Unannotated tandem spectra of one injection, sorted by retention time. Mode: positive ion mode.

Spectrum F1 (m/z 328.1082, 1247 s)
173.069	100
233.148	65
255.086	77
283.072	50
310.093	243
311.076	999
312.069	45
312.846	27

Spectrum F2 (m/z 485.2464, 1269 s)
79.048	29
81.029	86
81.070	77
81.097	27
123.114	120
125.096	34
133.064	999
133.905	27
147.081	104
175.996	113
195.056	42
241.041	63
299.150	37
311.199	188
353.246	22
390.909	46

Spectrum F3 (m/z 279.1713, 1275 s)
144.072	99
146.064	292
160.079	53
202.120	999
220.128	136
233.157	320

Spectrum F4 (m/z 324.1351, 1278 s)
57.035	69
146.057	999
146.097	162
161.072	650
164.067	247
187.078	30
264.075	22
280.161	51

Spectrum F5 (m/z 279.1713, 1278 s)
111.026	332
132.046	86
146.058	187
147.183	49
149.024	318
202.123	999
202.768	89
202.807	42
220.124	163
233.166	133
233.202	36
234.126	43
251.125	143

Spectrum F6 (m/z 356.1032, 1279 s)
257.109	273
269.116	208
271.079	142
283.067	49
283.108	120
285.087	54
295.091	126
310.008	104
310.095	656
310.194	173
311.092	817
312.127	54
312.162	45
313.103	379
313.737	29
339.071	999

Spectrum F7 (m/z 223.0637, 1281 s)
133.098	133
162.122	159
179.206	70
181.118	54
190.999	242
191.224	52
207.034	999
208.003	24

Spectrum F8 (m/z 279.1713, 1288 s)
57.071	505
121.104	279
122.976	95
132.080	89
134.048	181
142.068	556
146.063	531
150.033	61
202.123	999
202.943	141
203.055	51
220.124	410
233.154	148
233.189	109

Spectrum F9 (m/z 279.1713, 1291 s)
109.066	745
146.055	151
149.019	237
202.125	999
207.826	42
234.004	84

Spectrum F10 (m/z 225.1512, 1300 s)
133.101	704
139.069	999
179.155	307
208.165	606

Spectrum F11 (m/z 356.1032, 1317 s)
113.058	229
129.092	92
246.127	39
252.232	275
283.084	66
283.154	37
310.100	999
311.109	331
313.106	303
338.258	317
339.082	131

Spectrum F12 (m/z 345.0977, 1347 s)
177.046	120
185.072	949
251.189	120
256.064	330
284.090	138
312.071	168
330.066	999
345.094	772

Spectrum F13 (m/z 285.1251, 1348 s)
69.072	436
91.056	999
133.103	491
145.098	362

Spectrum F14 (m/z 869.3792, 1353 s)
71.083	826
81.034	506
85.113	61
98.984	999
99.043	722
118.110	82
173.021	647
175.143	683
256.082	128
261.034	679
275.125	119
275.149	61
285.232	163
355.237	81
355.830	54
381.975	104
386.148	387
387.116	112

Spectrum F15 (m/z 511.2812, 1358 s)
70.065	585
109.026	314
126.011	561
142.046	999
157.104	325
171.078	312
197.133	395
207.097	288
211.138	371
225.047	416
246.147	498
251.174	602
276.093	335
315.172	386
352.194	503
392.223	293
402.195	362
420.205	434

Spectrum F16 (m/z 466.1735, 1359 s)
57.066	384
83.048	68
84.080	105
222.094	57
317.170	40
325.027	75
337.021	451
339.341	45
393.083	999
449.132	308

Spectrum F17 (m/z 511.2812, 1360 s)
97.030	260
100.042	336
129.068	280
142.046	203
145.105	193
150.054	196
197.130	317
207.111	413
211.134	283
251.177	999
264.147	191
279.168	255
303.182	302
334.176	206
384.192	384
386.215	257
392.213	240
428.226	300

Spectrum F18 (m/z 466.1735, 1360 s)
57.070	151
202.126	44
227.031	42
230.123	29
337.021	203
393.088	999

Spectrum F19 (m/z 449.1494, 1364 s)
83.051	217
163.010	69
163.037	33
168.110	124
260.992	117
337.027	999
337.190	21
337.393	69
337.666	60
348.400	21

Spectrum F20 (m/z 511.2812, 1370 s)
100.042	875
129.067	549
142.044	708
145.102	579
154.047	656
157.060	366
161.096	585
161.122	451
193.101	999
207.116	421
245.135	391
249.169	355
276.102	440
321.175	418
357.175	488
374.205	446
402.203	570
464.238	892

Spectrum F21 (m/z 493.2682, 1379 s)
109.100	100
137.055	334
157.103	999
168.022	94
180.091	132
202.101	56
209.119	78
213.243	431
228.072	268
251.175	295
362.193	324
362.254	73
428.206	47
474.306	62
476.336	78

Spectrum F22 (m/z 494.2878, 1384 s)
79.051	83
83.082	347
97.099	169
99.043	156
130.047	406
154.053	255
184.196	110
201.112	999
204.081	60
215.124	157
236.128	297
246.143	371
249.164	97
261.170	67
287.141	186
288.162	246
317.266	351
431.045	52

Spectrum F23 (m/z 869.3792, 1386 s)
68.935	47
81.067	369
95.087	497
97.096	678
98.980	999
109.029	252
123.113	121
207.021	56
243.039	70
355.244	223
368.254	242
530.233	141

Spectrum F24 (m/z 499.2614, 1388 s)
283.175	280
366.438	85
377.396	52
499.254	999

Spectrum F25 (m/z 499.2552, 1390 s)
168.915	190
175.144	918
201.114	999
258.047	157
267.065	847
332.130	168
337.066	761

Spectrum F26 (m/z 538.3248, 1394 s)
84.053	231
85.100	290
115.036	82
197.112	281
201.108	752
215.124	999
313.070	166
378.308	159
397.222	35
418.137	190
472.150	183
533.292	62

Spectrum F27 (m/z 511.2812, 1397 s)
79.054	826
95.085	384
112.036	908
119.085	462
121.098	472
151.107	999
167.080	834
213.158	537
233.130	468
245.137	807
251.185	923
261.162	754
268.128	662
300.138	600
342.209	390
402.199	427
420.217	408
448.233	445

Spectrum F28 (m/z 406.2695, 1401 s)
83.089	235
84.077	140
120.042	83
135.091	76
146.055	96
151.085	57
174.051	83
177.069	98
180.171	195
184.129	51
210.188	363
284.223	93
309.245	89
311.216	384
312.194	999
329.218	128
330.204	89
343.246	83

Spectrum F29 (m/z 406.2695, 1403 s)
81.072	393
93.073	290
120.042	476
146.020	271
151.085	190
158.051	214
200.095	137
210.191	377
284.208	88
286.203	427
309.242	106
311.100	71
311.215	742
312.197	999
325.226	569
343.241	111
353.233	165
371.234	38

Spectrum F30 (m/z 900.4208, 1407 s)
57.072	38
71.082	90
81.030	412
95.084	179
98.984	999
99.078	120
109.025	233
111.115	254
144.105	59
155.010	234
238.002	112
261.038	502
299.047	44
299.251	498
329.163	64
369.264	361
370.065	55
495.109	70

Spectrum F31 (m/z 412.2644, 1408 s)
84.080	184
100.027	61
126.027	360
127.030	873
185.099	346
186.034	92
208.068	657
265.093	134
268.159	89
268.197	55
275.989	333
309.194	645
325.208	999
368.260	569

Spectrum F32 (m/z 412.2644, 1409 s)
67.053	380
85.009	88
93.039	181
97.062	56
109.039	999
127.026	81
197.130	131
308.293	40
309.194	119
325.194	140
368.274	196

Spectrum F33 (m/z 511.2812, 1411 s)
87.045	226
138.053	233
140.067	196
147.119	244
154.049	189
171.085	271
180.064	513
185.102	251
209.125	221
211.153	312
239.172	186
244.087	289
249.177	339
251.183	999
269.194	218
384.212	303
418.253	210
420.209	178

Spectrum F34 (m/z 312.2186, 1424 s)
71.085	136
120.082	163
122.057	447
124.036	325
126.102	242
128.057	192
135.077	287
136.074	170
138.131	180
143.080	254
160.115	271
161.094	233
171.077	116
175.072	744
180.137	999
206.119	210
269.100	180
276.804	129

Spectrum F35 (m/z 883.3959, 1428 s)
57.032	153
79.054	144
81.031	104
85.096	64
98.983	999
99.040	88
109.027	255
109.098	137
127.037	74
145.054	72
155.010	259
173.020	552
243.041	61
243.230	118
261.039	134
299.258	364
335.068	112
369.272	209

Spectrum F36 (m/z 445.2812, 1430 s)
81.070	193
120.043	175
200.092	159
210.177	999
294.183	107
311.188	397
312.205	832
312.378	40
312.798	66
347.222	80
410.234	80

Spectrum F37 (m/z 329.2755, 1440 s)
82.078	255
84.080	999
133.102	723
147.109	139
169.152	177
311.089	167

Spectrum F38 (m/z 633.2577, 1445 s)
105.070	103
144.077	98
162.097	212
205.097	174
230.034	107
240.122	150
254.105	143
257.125	111
263.076	103
273.137	151
283.109	121
284.122	159
299.139	999
309.120	99
337.139	182
338.115	159
349.138	312
480.170	171

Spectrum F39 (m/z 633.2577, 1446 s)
72.080	177
85.028	235
127.032	224
190.110	201
212.134	198
215.130	191
225.129	117
246.074	350
247.083	189
252.125	119
254.144	162
255.114	869
269.128	132
273.121	122
299.138	999
309.126	187
327.129	162
346.114	140

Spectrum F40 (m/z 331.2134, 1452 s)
91.056	296
97.098	999
105.069	35
125.095	841
135.080	641
143.104	52
154.973	516
179.075	61
259.169	153

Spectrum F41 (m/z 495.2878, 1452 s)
83.083	618
139.088	466
140.072	384
150.064	153
161.064	307
164.072	255
166.082	265
181.095	531
185.127	299
205.075	338
220.033	236
223.108	265
236.226	999
267.174	447
279.169	596
305.136	367
321.188	431
477.101	233

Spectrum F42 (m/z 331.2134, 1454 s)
69.030	67
83.086	250
91.049	97
97.103	921
99.043	70
107.081	102
111.082	69
125.096	999
148.110	57
153.093	127
171.099	140
239.126	133

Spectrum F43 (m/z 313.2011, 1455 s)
55.057	999
69.038	241
97.097	320
125.087	215
161.127	164
190.163	156
203.143	149

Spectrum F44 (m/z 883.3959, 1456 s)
53.037	65
55.053	32
57.068	38
69.035	31
69.071	38
81.034	72
95.083	85
97.097	37
98.983	999
109.029	123
111.118	45
123.121	54
125.129	97
127.037	240
145.049	32
173.017	147
261.035	151
299.250	35

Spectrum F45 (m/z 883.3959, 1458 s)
57.034	24
81.034	83
81.070	34
98.984	999
109.030	223
111.111	23
119.083	41
127.030	44
145.050	104
163.056	75
173.022	178
225.015	29
243.030	31
243.235	31
261.039	26
299.259	65
369.253	65
387.277	76

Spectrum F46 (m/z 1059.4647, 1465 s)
57.069	410
67.052	115
81.034	325
98.983	736
99.043	206
109.028	899
127.035	101
137.124	188
155.007	307
163.058	312
173.020	999
239.254	87
261.033	164
313.272	690
335.072	108
383.270	739
481.251	135
555.305	115

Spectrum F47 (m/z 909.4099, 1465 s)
75.049	510
81.034	564
81.068	265
95.081	211
98.984	966
109.023	578
109.101	209
127.032	290
139.106	328
155.000	229
163.058	253
169.006	851
173.023	999
251.232	409
261.028	173
325.276	812
395.270	234
583.246	224

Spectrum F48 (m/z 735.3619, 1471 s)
83.050	920
98.985	482
109.024	615
183.874	473
216.125	999
261.034	462
307.151	971
369.178	190
681.052	631
692.334	962

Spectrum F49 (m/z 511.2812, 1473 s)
81.066	593
119.085	232
129.070	201
142.045	231
143.077	187
144.051	231
164.035	467
165.074	314
171.132	407
185.087	287
199.151	237
211.143	315
251.179	999
261.161	248
270.214	189
290.120	389
293.198	296
401.044	320

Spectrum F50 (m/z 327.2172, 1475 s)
81.069	156
83.079	281
93.072	999
99.080	314
111.079	516
117.065	116
119.086	195
133.099	912
135.105	184
145.102	68
161.131	253
167.098	100
180.060	254
211.148	369
245.190	155
246.160	58
263.203	262
286.121	147

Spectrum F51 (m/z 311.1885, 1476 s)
57.066	199
93.066	104
151.904	137
181.003	27
181.048	148
208.013	68
209.115	999
219.100	298
237.120	301
241.114	173

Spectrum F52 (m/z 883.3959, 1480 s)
71.046	58
85.098	123
98.986	999
109.025	224
136.078	66
145.050	120
147.063	125
155.009	169
173.021	326
200.135	164
225.019	131
225.220	192
243.033	151
261.037	322
299.258	353
335.071	182
476.290	84
880.175	803

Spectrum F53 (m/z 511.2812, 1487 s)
89.060	553
97.027	536
125.060	224
141.081	249
147.120	446
163.111	283
169.106	229
171.112	379
181.101	209
183.114	236
215.118	334
251.178	999
257.096	313
269.193	236
279.176	389
302.187	229
331.208	505
346.274	380

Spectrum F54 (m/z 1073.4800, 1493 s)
81.070	300
98.984	693
109.026	252
109.103	114
123.111	107
139.143	91
155.009	193
173.024	927
207.009	124
261.039	451
271.270	261
285.928	95
299.059	100
327.296	804
335.079	460
397.295	999
842.525	95
1030.548	138

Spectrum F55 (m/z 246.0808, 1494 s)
55.056	109
74.058	25
82.070	57
95.088	281
121.097	86
143.144	18
165.166	72
171.065	50
198.068	36
246.082	999

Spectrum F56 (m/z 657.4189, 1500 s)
89.057	224
101.074	184
124.036	82
126.056	89
128.070	999
150.084	128
165.097	104
183.070	119
185.088	93
191.102	97
193.096	180
216.132	123
227.131	118
240.222	99
257.105	253
314.134	261
359.155	79
387.160	139

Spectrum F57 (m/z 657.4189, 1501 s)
82.070	253
99.043	336
128.069	999
129.065	134
150.050	143
185.093	167
193.095	278
193.181	272
200.098	147
222.123	179
229.116	124
240.227	220
250.116	179
257.110	502
268.136	244
314.129	495
358.170	203
433.257	160

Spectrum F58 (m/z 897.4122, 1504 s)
57.071	97
81.033	196
85.032	40
97.103	41
98.985	999
109.027	34
116.070	32
127.041	84
155.005	62
163.057	139
173.020	244
215.126	35
257.238	35
261.038	340
309.157	35
313.272	99
335.074	180
383.282	44

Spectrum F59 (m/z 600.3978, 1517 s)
81.066	120
82.060	93
111.083	85
127.079	84
128.070	999
130.045	98
139.080	74
148.079	94
152.104	103
164.107	124
173.078	187
185.093	135
242.252	144
250.122	140
254.100	77
257.114	364
314.132	102
374.165	88

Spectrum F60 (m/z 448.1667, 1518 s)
55.058	220
57.069	37
71.082	165
76.020	93
83.049	365
107.084	569
147.117	601
162.031	733
176.012	239
227.042	48
227.108	407
231.073	81
260.004	40
318.991	114
331.128	83
332.135	220
336.040	589
392.100	999

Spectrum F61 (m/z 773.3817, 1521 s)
53.037	36
83.050	118
101.059	212
128.066	57
175.014	884
193.096	44
227.044	27
231.075	220
267.167	48
329.217	37
331.130	999
331.234	55
332.065	23
387.069	40
387.176	26

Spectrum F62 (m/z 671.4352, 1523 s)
75.054	248
108.038	64
128.069	999
137.072	111
145.058	61
166.059	129
167.113	148
173.093	111
182.094	61
185.092	387
193.096	292
200.107	94
211.111	368
239.099	92
257.117	606
293.120	70
314.132	165
331.133	72

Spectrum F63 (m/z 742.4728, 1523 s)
55.056	341
128.071	999
145.093	190
173.088	206
182.096	154
193.101	337
212.042	293
215.120	167
230.109	462
243.114	356
248.128	488
257.113	709
311.123	229
314.133	256
314.190	189
323.123	222
355.168	137
359.161	210

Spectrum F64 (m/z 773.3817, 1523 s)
55.052	225
57.071	504
71.049	379
83.050	247
175.015	999
176.017	65
231.078	620
239.153	23
256.182	95
275.072	440
319.196	31
323.257	45
331.125	650
557.219	79

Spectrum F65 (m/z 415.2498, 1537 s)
57.034	43
69.033	32
71.052	37
81.034	33
91.054	35
103.048	25
107.085	232
111.043	48
117.069	37
119.086	999
128.069	40
135.078	173
145.095	22

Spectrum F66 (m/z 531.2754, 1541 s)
69.030	23
77.038	65
79.057	23
81.069	65
91.052	123
103.036	21
105.068	57
107.090	61
119.084	999
133.065	184
135.079	41
427.297	22

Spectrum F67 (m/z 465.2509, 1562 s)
128.075	105
385.291	999
387.781	113

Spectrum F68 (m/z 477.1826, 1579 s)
74.006	165
83.083	127
91.049	53
109.099	58
133.033	64
163.015	106
175.014	88
211.106	61
227.048	113
242.254	61
260.984	157
337.024	999
365.055	61
393.090	155
395.078	30

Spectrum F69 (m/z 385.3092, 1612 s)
84.043	227
87.052	453
88.055	215
95.085	184
98.055	106
115.088	462
130.049	174
143.077	26
143.817	48
144.065	999
151.141	96
161.091	692

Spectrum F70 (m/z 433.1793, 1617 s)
59.051	23
75.023	29
81.035	61
107.085	135
119.084	999
120.999	26
133.063	147
135.082	290
136.081	35

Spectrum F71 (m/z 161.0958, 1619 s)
65.037	81
93.069	89
105.069	382
119.090	95
121.062	186
131.050	23
133.102	182
133.848	15
143.080	36
146.075	268
148.894	37
161.093	999

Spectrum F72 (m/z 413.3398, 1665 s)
69.067	522
86.090	158
89.058	816
95.083	999
97.070	420
118.083	92
123.112	440
130.046	500
143.078	646
161.093	288

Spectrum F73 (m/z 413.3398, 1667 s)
72.079	175
72.106	51
84.044	67
86.093	999
98.059	963
109.093	545
115.084	75
130.050	191
134.047	41
137.130	333

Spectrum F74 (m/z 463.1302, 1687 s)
149.044	176
207.032	290
223.063	415
265.031	159
266.990	126
281.060	999
366.660	33

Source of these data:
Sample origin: Streptomyces sp.
Instrument: 6530A Q-TOF LC/MS
Latitude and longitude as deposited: 18.06 N, 89.48 W
Strain: KL111A
Project: Mexican Actinobacterial Isolates
